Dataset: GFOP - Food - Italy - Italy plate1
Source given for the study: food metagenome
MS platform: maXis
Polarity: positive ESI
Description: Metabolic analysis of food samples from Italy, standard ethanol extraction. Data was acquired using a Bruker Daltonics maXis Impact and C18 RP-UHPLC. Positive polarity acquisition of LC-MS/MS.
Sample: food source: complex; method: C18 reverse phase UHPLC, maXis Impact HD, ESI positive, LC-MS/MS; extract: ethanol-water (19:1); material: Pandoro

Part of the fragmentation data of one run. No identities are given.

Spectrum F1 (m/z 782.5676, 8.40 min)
86.0957 85
146.9799 860
164.9897 53
184.0715 999
185.0743 47
239.2347 37
467.2552 43
504.3441 35
577.5192 333
578.5238 134
599.5013 441
600.5057 213
601.5065 43
723.4955 523
724.4976 233
725.5021 43
780.5558 32
782.5686 847

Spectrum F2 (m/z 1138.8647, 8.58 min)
146.9795 73
577.5200 34
599.5020 75
723.4949 179
724.4980 74
782.5682 999
783.5723 432
784.5754 97

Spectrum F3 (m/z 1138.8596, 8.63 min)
146.9799 105
577.5189 32
599.5018 80
600.5048 42
723.4929 192
724.5001 71
782.5677 999
783.5719 447
784.5737 106

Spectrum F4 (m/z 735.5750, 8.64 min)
184.0715 663
185.0736 34
379.2812 999
380.2856 250
381.2888 31

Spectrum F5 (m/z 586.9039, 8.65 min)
86.0964 158
125.0001 232
163.0120 136
184.0725 600
203.0181 156
259.0437 142
337.1787 168
354.1922 221
355.1932 544
413.2195 246
445.2761 184
478.3287 999
504.3468 742
505.3428 145
558.0144 145

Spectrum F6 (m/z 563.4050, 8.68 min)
95.0832 79
109.1001 132
123.1143 59
149.1294 55
163.1482 59
231.0108 78
237.1084 57
245.0291 129
247.2385 115
259.0471 134
265.2522 325
281.2938 220
282.2773 876
283.2810 173
299.3063 245
309.3242 187
310.3094 999
311.3126 125
327.3373 222
328.3396 105
329.1323 73
336.1856 91
337.1810 285
338.1815 56
339.2899 202
340.2891 72
354.1928 152
355.1947 385
356.1955 92
411.2213 163
413.2182 455
414.2267 100
415.2145 184
416.2208 55

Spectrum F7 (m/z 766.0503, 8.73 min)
184.0716 999
185.0745 296
186.0759 144
762.5920 119
763.5958 47

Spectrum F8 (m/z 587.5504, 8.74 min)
163.0199 31
184.0721 133
339.2821 32
354.1917 61
355.1944 107
478.3301 170
479.3360 85
504.3422 208
505.3538 37
587.5488 999

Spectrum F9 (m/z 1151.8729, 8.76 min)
146.9798 91
184.0716 999
185.0749 87
577.5215 40
599.5027 83
600.5116 34
723.4933 133
724.4957 77
760.5851 569
761.5895 266
762.5895 47
782.5685 763
783.5715 299
784.5776 68

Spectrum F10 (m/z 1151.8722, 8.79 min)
146.9790 90
184.0719 999
185.0775 56
577.5182 60
599.5027 73
600.5090 33
723.4962 187
724.4992 75
725.5075 36
760.5889 510
761.5897 240
762.5906 69
782.5695 644
783.5730 377
784.5744 87
808.5829 59
809.5928 45

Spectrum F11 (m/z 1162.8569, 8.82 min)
146.9801 165
184.0719 418
504.3433 55
577.5171 76
599.4981 93
600.5016 33
723.4962 250
724.5017 70
749.5015 33
760.5884 121
761.5911 54
782.5677 999
783.5720 380
784.5764 95
786.5983 75
808.5817 112
809.5898 39
810.6042 31
1159.8458 33

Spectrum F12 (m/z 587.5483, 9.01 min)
184.0702 59
223.0963 24
341.3049 25
405.2096 26
478.3300 132
504.3448 104
558.0104 30
587.5486 999
